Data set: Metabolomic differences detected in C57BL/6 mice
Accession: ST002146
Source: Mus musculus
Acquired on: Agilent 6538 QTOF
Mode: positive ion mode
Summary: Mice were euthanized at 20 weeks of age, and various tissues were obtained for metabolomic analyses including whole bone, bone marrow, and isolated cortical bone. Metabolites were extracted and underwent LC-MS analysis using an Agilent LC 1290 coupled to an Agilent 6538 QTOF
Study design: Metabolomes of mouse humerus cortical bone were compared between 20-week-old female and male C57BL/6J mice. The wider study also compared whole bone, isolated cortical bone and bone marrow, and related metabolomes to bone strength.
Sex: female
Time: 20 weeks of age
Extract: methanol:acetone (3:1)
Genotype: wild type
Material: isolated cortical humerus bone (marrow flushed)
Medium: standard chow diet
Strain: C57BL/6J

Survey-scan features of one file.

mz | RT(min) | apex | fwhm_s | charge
111.940 | 12.17 | 2.5e3 | 25 | -
141.953 | 12.24 | 2.4e3 | 12 | -
213.881 | 12.24 | 1.3e3 | 14 | -
142.974 | 12.26 | 3.5e3 | 135 | -
134.887 | 12.26 | 3.0e3 | 15 | -
114.088 | 12.26 | 1.8e3 | 11 | -
115.956 | 12.33 | 2.4e3 | 30 | -
111.943 | 12.33 | 2.4e3 | 16 | -
285.276 | 12.33 | 2.0e3 | 44 | -
161.101 | 12.33 | 1.4e3 | 33 | -
217.097 | 12.38 | 4.0e3 | 16 | -
126.961 | 12.38 | 3.1e3 | 12 | -
236.851 | 12.38 | 2.7e3 | 10 | -
141.957 | 12.38 | 2.2e3 | 11 | -
301.134 | 12.38 | 1.4e3 | 40 | -
226.152 | 12.40 | 1.6e3 | 22 | -
134.891 | 12.42 | 2.8e3 | 54 | -
114.955 | 12.42 | 1.5e3 | 19 | -
132.075 | 12.47 | 1.7e3 | 18 | -
297.164 | 12.49 | 1.4e3 | 49 | -
115.960 | 12.51 | 2.1e3 | 12 | -
248.893 | 12.56 | 1.7e3 | 74 | -
245.095 | 12.56 | 1.7e3 | 42 | -
353.263 | 12.58 | 1.6e3 | 41 | -
141.957 | 12.60 | 2.1e3 | 15 | -
289.155 | 12.60 | 1.7e3 | 42 | -
172.089 | 12.60 | 1.3e3 | 20 | -
217.103 | 12.65 | 4.0e3 | 18 | -
120.964 | 12.65 | 3.4e3 | 69 | -
108.961 | 12.67 | 2.7e3 | 12 | -
111.940 | 12.67 | 2.0e3 | 34 | -
285.271 | 12.72 | 2.0e3 | 19 | -
215.119 | 12.72 | 1.5e3 | 54 | -
162.916 | 12.74 | 1.5e3 | 79 | -
197.910 | 12.74 | 1.4e3 | 7 | -
126.089 | 12.79 | 1.5e3 | 12 | -
141.953 | 12.81 | 2.1e3 | 11 | -
226.948 | 12.92 | 2.3e3 | 139 | -
243.888 | 12.92 | 1.5e3 | 35 | -
244.915 | 12.92 | 1.4e3 | 16 | -
